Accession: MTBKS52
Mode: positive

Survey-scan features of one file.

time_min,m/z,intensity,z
15.92,577.513,4.3e1,-
15.92,621.570,3.6e1,-
15.92,523.475,2.5e1,-
15.92,518.440,2.5e1,-
15.92,675.612,2.3e1,-
15.92,704.652,2.3e1,-
15.92,480.405,2.2e1,-
15.92,484.474,2.1e1,-
15.92,229.134,1.6e1,-
15.92,938.506,1.6e1,-
15.92,626.622,1.5e1,-
15.92,592.537,8.3e1,-
15.92,397.274,5.0e1,-
15.92,635.582,3.8e1,-
15.92,498.478,3.2e1,-
15.92,113.967,2.0e1,-
15.92,700.629,1.9e1,-
15.92,716.138,1.6e1,-
15.92,821.491,1.5e1,-
15.93,441.290,8.1e1,1
15.93,562.501,7.1e1,-
15.93,512.485,3.9e1,-
15.93,496.452,3.7e1,-
15.93,635.600,3.2e1,-
15.93,600.499,3.1e1,-
15.93,243.880,2.9e1,-
15.93,146.981,2.6e1,-
15.93,666.632,2.4e1,-
15.93,571.462,1.5e1,-
15.93,453.758,1.4e1,-
15.94,604.535,7.1e1,-
15.94,618.552,6.4e1,-
15.94,622.585,6.2e1,1
15.94,664.626,4.7e1,-
15.94,630.556,4.2e1,1
15.94,658.579,3.4e1,-
15.94,546.469,3.3e1,-
15.94,547.455,2.6e1,-
15.94,484.461,1.8e1,-
15.95,441.299,8.0e1,-
15.95,574.494,5.3e1,-
15.95,630.542,4.6e1,-
15.95,660.595,4.4e1,1
15.95,639.619,2.7e1,-
15.95,482.440,2.5e1,-
15.95,645.579,2.1e1,-
15.95,787.403,1.8e1,-
15.95,587.504,1.4e1,-
15.96,565.516,4.2e1,-
15.96,413.255,3.1e1,-
15.96,532.454,3.0e1,-
15.96,537.487,2.9e1,-
15.96,506.438,2.3e1,-
15.97,814.447,7.8e1,-
15.97,140.999,3.6e1,-
15.97,686.610,3.0e1,-
15.97,815.436,2.6e1,-
15.97,471.293,2.2e1,-
15.97,603.532,2.0e1,-
15.97,492.426,1.9e1,-
15.97,538.497,6.8e1,-
15.97,638.606,4.1e1,-
15.97,500.501,1.6e1,-
15.98,568.535,6.3e1,-
15.98,524.478,5.1e1,-
15.98,602.521,4.8e1,-
15.98,589.520,2.5e1,-
15.98,677.614,2.4e1,-
15.99,596.568,5.4e1,-
15.99,610.588,5.4e1,-
15.99,567.536,4.4e1,-
15.99,616.358,3.3e1,-
15.99,528.506,2.2e1,-
15.99,470.441,1.4e1,-
16.00,560.478,4.5e1,-
16.00,674.612,3.9e1,-
16.00,667.335,3.8e1,-
16.00,688.613,3.3e1,-
16.00,480.422,2.5e1,-
16.00,649.588,2.5e1,-
16.00,115.971,1.5e1,-
16.01,620.572,7.9e1,-
16.01,250.169,7.4e1,-
16.01,534.470,4.7e1,-
16.01,549.482,2.8e1,-
16.01,226.951,2.2e1,-
16.01,689.637,1.9e1,-
16.01,702.644,1.9e1,-
16.01,100.015,1.8e1,-
16.02,634.574,5.8e1,-
16.02,644.559,4.6e1,-
16.02,311.783,2.2e1,-
16.02,215.118,2.0e1,-
16.02,103.965,1.9e1,-
16.03,620.566,7.9e1,-
16.03,332.284,5.3e1,-
16.03,294.280,4.7e1,-
16.03,390.254,4.5e1,-
16.03,512.480,4.4e1,-
16.03,439.251,4.2e1,-
16.03,595.562,3.9e1,-
16.03,676.624,3.6e1,-
16.03,619.571,7.9e1,-
16.03,582.562,6.6e1,-
16.03,550.502,6.2e1,-
16.03,622.573,5.8e1,1
16.03,551.497,4.4e1,-
16.03,624.595,4.3e1,-
16.03,410.219,3.1e1,-
16.03,542.527,3.0e1,-
16.03,563.488,3.0e1,-
16.03,539.510,2.7e1,-
16.03,284.908,2.1e1,-
16.03,406.314,1.6e1,-
16.04,222.145,7.8e1,-
16.04,524.489,5.7e1,-
16.04,636.586,5.1e1,1
16.04,652.630,3.7e1,-
16.04,546.460,3.4e1,1
16.04,656.566,3.3e1,-
16.04,410.208,2.9e1,-
16.04,229.135,2.2e1,-
16.04,561.486,2.2e1,-
16.05,568.546,7.0e1,-
16.05,646.576,4.1e1,-
16.05,621.572,4.1e1,-
16.05,658.574,3.5e1,-
16.05,494.429,3.0e1,-
16.05,688.626,2.7e1,-
16.05,556.531,2.6e1,-
16.05,103.960,1.9e1,-
16.06,608.564,7.7e1,-
16.06,576.515,6.0e1,-
16.06,690.630,3.1e1,-
16.06,525.477,3.0e1,-
16.06,506.445,2.4e1,-
16.06,601.516,2.1e1,-
16.06,691.642,1.8e1,-
16.06,500.493,1.6e1,-
16.07,606.554,8.2e1,-
16.07,622.582,7.0e1,-
16.07,650.612,5.1e1,-
16.07,678.631,3.4e1,-
16.07,628.532,3.3e1,-
16.07,587.475,1.6e1,-
16.07,499.472,1.4e1,-
16.08,662.609,4.6e1,-
16.08,579.531,4.6e1,-
16.08,522.468,3.9e1,-
16.08,113.018,2.8e1,-
16.08,566.535,7.3e1,-
16.08,605.545,3.3e1,-
16.08,537.481,3.1e1,-
16.08,158.966,2.6e1,-
16.08,182.192,2.0e1,-
16.08,573.368,1.3e1,-
16.09,141.964,7.6e1,-
16.09,632.573,5.6e1,1
16.09,146.983,3.9e1,-
16.09,670.587,2.8e1,-
16.09,927.168,1.8e1,-
16.09,215.118,1.8e1,-
16.10,182.971,5.0e1,-
16.10,621.582,3.9e1,-
16.10,483.434,1.8e1,-
16.10,453.760,1.4e1,-
16.11,554.525,6.3e1,-
16.11,646.589,4.5e1,-
16.11,593.543,3.8e1,-
16.11,556.543,3.4e1,-
16.11,508.454,3.4e1,-
16.11,111.522,3.1e1,-
16.11,541.512,2.6e1,-
16.11,704.652,1.9e1,-
16.12,588.520,4.4e1,-
16.12,600.510,3.3e1,-
16.12,223.986,2.7e1,-
16.12,547.454,2.3e1,-
16.12,702.640,2.2e1,-
16.12,470.449,1.6e1,-
16.12,500.482,1.4e1,-
16.13,607.554,4.7e1,-
16.13,581.542,4.4e1,-
16.13,520.453,3.5e1,-
16.13,534.473,3.4e1,-
16.13,572.477,2.7e1,-
16.13,804.489,2.6e1,-
16.13,484.454,2.3e1,-
16.13,523.471,2.1e1,-
16.13,710.604,1.4e1,-
16.13,140.963,1.4e1,-
16.14,590.524,7.4e1,-
16.14,535.459,3.5e1,-
16.14,111.525,3.0e1,-
16.14,539.503,3.0e1,-
16.14,631.552,2.9e1,-
16.14,494.439,2.7e1,-
16.14,129.993,1.9e1,-
16.14,186.143,1.6e1,-
16.14,618.550,6.3e1,-
